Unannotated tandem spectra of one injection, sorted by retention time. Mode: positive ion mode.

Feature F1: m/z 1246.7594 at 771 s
peak_list = {1246.770: 3, 1110.791: 3, 975.813: 11, 974.816: 40, 838.839: 21, 703.848: 4, 702.866: 38, 566.889: 6, 431.907: 6, 430.912: 100, 294.938: 6, 158.963: 8}

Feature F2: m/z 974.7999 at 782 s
peak_list = {702.878: 6, 566.886: 5, 432.918: 10, 431.913: 23, 430.912: 100, 158.962: 12}

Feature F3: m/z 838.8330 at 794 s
peak_list = {566.904: 4, 432.914: 13, 431.920: 23, 430.914: 100, 158.979: 4}

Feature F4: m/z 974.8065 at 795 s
peak_list = {702.859: 11, 432.912: 7, 431.917: 18, 430.915: 100}

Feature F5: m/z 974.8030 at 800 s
peak_list = {702.860: 8, 566.896: 10, 432.918: 4, 431.917: 31, 430.916: 100}

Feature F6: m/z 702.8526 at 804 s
peak_list = {431.925: 7, 430.912: 100, 294.936: 11, 158.962: 12}

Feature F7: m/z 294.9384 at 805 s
peak_list = {274.007: 3, 159.089: 7, 158.962: 100, 133.975: 12, 117.893: 7}

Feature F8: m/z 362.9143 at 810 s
peak_list = {361.268: 100, 346.008: 23, 343.197: 86}

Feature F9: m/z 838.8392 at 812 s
peak_list = {566.880: 3, 432.920: 13, 431.914: 25, 430.911: 100, 158.975: 3}

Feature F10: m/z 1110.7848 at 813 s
peak_list = {974.816: 6, 839.836: 6, 838.836: 47, 702.859: 24, 567.884: 4, 566.886: 23, 431.921: 8, 430.912: 100, 294.938: 6, 158.966: 8}

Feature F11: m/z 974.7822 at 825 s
peak_list = {702.862: 10, 566.895: 6, 432.924: 8, 431.917: 30, 430.912: 100, 158.957: 7}

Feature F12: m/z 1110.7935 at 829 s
peak_list = {974.812: 5, 839.850: 8, 838.836: 49, 702.862: 25, 566.887: 40, 431.916: 9, 430.913: 100, 294.933: 4, 158.966: 11}

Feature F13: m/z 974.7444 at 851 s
peak_list = {703.858: 4, 702.862: 12, 566.901: 5, 432.912: 6, 431.914: 17, 430.913: 100, 158.963: 6}

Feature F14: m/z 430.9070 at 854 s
peak_list = {429.321: 11, 362.736: 12, 362.244: 5, 176.984: 4, 158.964: 100}

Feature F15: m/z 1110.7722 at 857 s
peak_list = {974.791: 4, 839.837: 6, 838.835: 48, 702.863: 25, 566.884: 33, 431.921: 7, 430.914: 100, 294.932: 5, 158.964: 18}

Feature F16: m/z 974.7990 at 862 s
peak_list = {838.833: 4, 702.883: 9, 566.897: 11, 432.916: 5, 431.917: 14, 430.913: 100}

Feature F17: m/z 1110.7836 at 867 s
peak_list = {974.814: 4, 839.845: 8, 838.839: 46, 702.861: 25, 566.889: 27, 431.915: 6, 430.914: 100, 294.940: 5, 158.964: 12}

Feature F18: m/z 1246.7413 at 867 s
peak_list = {1110.788: 7, 975.814: 7, 974.814: 39, 839.830: 5, 838.840: 19, 703.863: 5, 702.866: 27, 566.883: 7, 431.912: 7, 430.913: 100, 294.944: 5, 158.965: 12}

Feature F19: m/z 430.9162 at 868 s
peak_list = {363.221: 4, 294.936: 10, 189.190: 3, 159.967: 11, 158.966: 100}

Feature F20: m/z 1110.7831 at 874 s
peak_list = {974.809: 6, 839.841: 6, 838.836: 45, 702.863: 22, 566.888: 34, 431.921: 4, 430.912: 100, 294.946: 4, 158.965: 8}

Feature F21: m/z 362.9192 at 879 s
peak_list = {361.229: 57, 343.116: 17, 321.767: 19, 296.180: 88, 158.974: 100, 99.088: 100, 98.095: 100, 90.975: 100}

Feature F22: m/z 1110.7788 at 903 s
peak_list = {974.816: 6, 906.808: 3, 839.836: 7, 838.835: 51, 770.847: 8, 702.865: 34, 634.874: 12, 567.898: 5, 566.885: 45, 498.907: 3, 431.922: 7, 430.912: 100, 362.927: 20, 294.940: 28, 158.965: 12}

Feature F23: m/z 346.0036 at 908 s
peak_list = {303.023: 15, 302.021: 100, 301.019: 8, 261.023: 7, 259.046: 6, 258.026: 23, 157.035: 6, 136.026: 6, 127.977: 6, 116.981: 10, 115.979: 9, 113.099: 11, 112.096: 80, 111.090: 13, 98.077: 9, 97.080: 14, 95.053: 11, 91.044: 6}

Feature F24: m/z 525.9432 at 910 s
peak_list = {524.374: 11, 481.967: 11, 420.934: 8, 414.950: 10, 391.991: 5, 390.982: 13, 390.126: 6, 389.975: 100, 387.972: 10, 346.976: 11, 345.988: 48, 343.990: 8, 321.986: 4, 318.956: 4, 302.000: 7, 291.977: 7, 279.006: 10, 104.101: 9}

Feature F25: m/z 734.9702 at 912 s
peak_list = {734.974: 91, 732.557: 77, 731.595: 15, 692.980: 18, 691.964: 19, 690.988: 88, 668.980: 15, 646.994: 100, 645.001: 17, 604.944: 14, 597.494: 22, 517.947: 15, 394.914: 16, 391.002: 16, 389.981: 16, 364.900: 15, 347.002: 18, 345.981: 23}

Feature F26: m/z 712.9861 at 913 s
peak_list = {712.988: 29, 672.880: 14, 671.870: 22, 670.999: 13, 670.014: 28, 669.005: 100, 668.006: 14, 667.001: 25, 630.910: 13, 629.893: 38, 627.878: 20, 625.005: 23, 575.493: 38, 531.902: 19, 389.978: 48, 368.977: 16, 352.926: 15, 345.979: 14}

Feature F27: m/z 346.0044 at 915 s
peak_list = {346.004: 12, 303.027: 15, 302.018: 100, 259.033: 5, 258.031: 30, 142.993: 5, 134.959: 4, 116.981: 8, 115.972: 7, 112.098: 79, 111.970: 5, 111.089: 31, 110.974: 6, 100.948: 5, 99.087: 11, 98.083: 6, 97.071: 42, 96.962: 4}

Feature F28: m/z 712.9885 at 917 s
peak_list = {712.994: 48, 671.882: 30, 670.003: 33, 669.000: 100, 668.040: 11, 650.031: 10, 627.886: 37, 625.011: 42, 606.989: 15, 578.860: 10, 542.411: 11, 465.856: 12, 389.967: 11, 368.999: 15, 367.987: 14, 365.964: 11, 291.960: 11, 135.086: 10}

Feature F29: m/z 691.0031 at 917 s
peak_list = {648.026: 68, 647.183: 32, 647.016: 100, 626.868: 23, 604.022: 28, 603.053: 42, 601.042: 24, 585.022: 25, 573.022: 60, 530.809: 23, 509.819: 24, 416.804: 25, 346.014: 75, 297.099: 29, 261.043: 32, 132.063: 23, 125.068: 24, 112.096: 62}

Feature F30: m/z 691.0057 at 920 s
peak_list = {648.027: 32, 647.015: 100, 625.850: 12, 603.029: 40, 585.023: 18, 573.024: 15, 561.449: 15, 550.511: 11, 548.493: 11, 373.423: 12, 347.008: 13, 346.006: 39, 332.950: 12, 302.024: 17, 129.099: 11, 112.096: 11, 110.061: 13, 109.091: 12}

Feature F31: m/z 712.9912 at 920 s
peak_list = {713.001: 36, 671.871: 28, 671.019: 22, 669.001: 100, 666.999: 34, 649.037: 21, 629.896: 23, 627.891: 79, 625.007: 37, 623.001: 25, 606.995: 43, 602.181: 16, 389.994: 21, 354.930: 20, 345.995: 22, 303.856: 15, 291.974: 23, 111.083: 15}

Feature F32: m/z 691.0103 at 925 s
peak_list = {650.044: 15, 648.012: 40, 647.345: 15, 647.014: 100, 613.407: 12, 604.013: 17, 603.029: 60, 586.039: 13, 566.899: 15, 540.990: 16, 525.946: 14, 484.669: 15, 410.889: 12, 394.870: 12, 367.987: 12, 346.007: 38, 302.009: 16, 294.122: 12}

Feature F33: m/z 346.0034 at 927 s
peak_list = {303.023: 20, 302.021: 100, 300.020: 8, 258.031: 26, 159.014: 5, 157.004: 4, 130.996: 8, 116.960: 4, 114.961: 5, 113.098: 7, 112.098: 78, 111.970: 4, 111.092: 17, 101.964: 9, 100.947: 5, 99.087: 7, 97.073: 18, 95.055: 4}

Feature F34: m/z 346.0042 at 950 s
peak_list = {346.001: 12, 304.024: 4, 303.029: 8, 302.023: 81, 300.954: 7, 258.025: 32, 240.931: 5, 213.891: 4, 117.975: 5, 115.984: 8, 114.937: 4, 113.961: 5, 113.108: 7, 112.099: 100, 111.092: 14, 101.969: 7, 99.086: 13, 97.068: 15}

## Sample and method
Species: Homo sapiens
Acquired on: micrOTOF-Q II
Dataset: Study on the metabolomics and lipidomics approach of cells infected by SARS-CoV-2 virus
